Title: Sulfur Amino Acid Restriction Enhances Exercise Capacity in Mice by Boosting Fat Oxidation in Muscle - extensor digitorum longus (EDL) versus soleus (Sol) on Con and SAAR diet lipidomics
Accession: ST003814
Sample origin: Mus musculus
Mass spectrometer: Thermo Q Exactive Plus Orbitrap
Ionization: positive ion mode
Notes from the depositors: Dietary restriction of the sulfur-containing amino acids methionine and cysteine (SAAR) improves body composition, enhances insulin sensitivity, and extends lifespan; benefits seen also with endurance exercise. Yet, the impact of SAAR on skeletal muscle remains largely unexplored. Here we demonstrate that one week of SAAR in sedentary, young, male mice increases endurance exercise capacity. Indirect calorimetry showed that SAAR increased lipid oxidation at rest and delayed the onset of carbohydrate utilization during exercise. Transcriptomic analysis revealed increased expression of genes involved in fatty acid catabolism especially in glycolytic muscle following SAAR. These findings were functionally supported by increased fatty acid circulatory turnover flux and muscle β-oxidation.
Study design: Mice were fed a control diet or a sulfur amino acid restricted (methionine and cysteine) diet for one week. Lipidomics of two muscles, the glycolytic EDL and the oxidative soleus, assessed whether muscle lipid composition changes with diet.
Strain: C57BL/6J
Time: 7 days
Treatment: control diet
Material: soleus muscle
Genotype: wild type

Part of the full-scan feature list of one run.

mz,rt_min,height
570.456,19.44,2.5e5
797.690,19.44,2.5e5
668.654,19.44,2.5e5
821.493,19.47,1.2e6
862.785,19.47,1.1e6
819.992,19.47,1.1e6
901.721,19.47,1.0e6
597.486,19.47,7.2e5
934.803,19.47,6.6e5
968.768,19.49,1.8e6
825.690,19.49,1.1e6
961.793,19.49,8.3e5
892.796,19.49,8.2e5
895.916,19.49,6.8e5
803.710,19.49,6.5e5
948.821,19.49,3.0e5
979.851,19.51,1.6e6
879.742,19.51,1.1e6
822.491,19.51,6.8e5
782.721,19.54,1.2e6
902.725,19.54,6.6e5
702.649,19.54,5.0e5
684.658,19.54,2.9e5
908.769,19.56,1.6e6
918.810,19.56,1.1e6
974.837,19.56,5.8e5
821.480,19.56,5.5e5
994.785,19.56,4.8e5
847.543,19.58,1.7e6
851.707,19.58,1.7e6
829.728,19.58,1.5e6
845.974,19.58,1.2e6
667.661,19.58,3.2e5
911.780,19.61,2.2e6
970.782,19.61,1.7e6
845.961,19.61,1.3e6
902.777,19.61,7.7e5
960.818,19.61,7.2e5
957.828,19.61,5.5e5
990.845,19.61,5.3e5
926.797,19.61,5.0e5
831.731,19.61,3.7e5
970.839,19.63,9.3e5
263.236,19.63,5.5e5
697.643,19.63,2.6e5
590.425,19.63,2.5e5
944.827,19.65,1.1e6
934.785,19.65,1.1e6
501.408,19.65,3.8e5
780.595,19.65,3.7e5
849.671,19.65,3.3e5
311.257,19.65,2.9e5
539.882,19.65,2.7e5
871.952,19.68,1.8e6
873.596,19.68,1.8e6
856.742,19.68,6.3e5
986.836,19.68,5.5e5
982.841,19.68,4.6e5
996.799,19.68,4.3e5
700.606,19.68,3.4e5
937.794,19.70,2.2e6
877.721,19.70,1.9e6
855.742,19.70,1.8e6
873.581,19.70,9.1e5
577.509,19.70,6.7e5
928.795,19.70,5.8e5
673.594,19.70,2.9e5
476.321,19.70,2.5e5
914.818,19.72,1.0e6
871.937,19.72,9.4e5
996.857,19.72,3.5e5
319.262,19.72,2.9e5
880.830,19.75,2.5e6
972.797,19.75,9.4e5
993.865,19.75,4.2e5
672.591,19.75,3.8e5
837.725,19.75,3.1e5
659.598,19.75,3.0e5
597.450,19.75,2.9e5
529.439,19.75,2.4e5
881.756,19.77,1.0e6
900.643,19.77,7.3e5
852.801,19.77,6.2e5
515.423,19.77,4.7e5
339.344,19.77,4.6e5
337.273,19.77,3.1e5
523.471,19.79,1.4e6
903.738,19.79,1.3e6
897.925,19.79,1.2e6
963.811,19.79,1.1e6
894.812,19.82,7.0e5
821.996,19.82,6.8e5
666.597,19.82,4.4e5
954.809,19.82,3.5e5
910.782,19.84,1.6e6
823.510,19.84,7.8e5
973.801,19.84,7.3e5
864.801,19.84,7.3e5
827.707,19.84,6.8e5
992.861,19.84,6.1e5
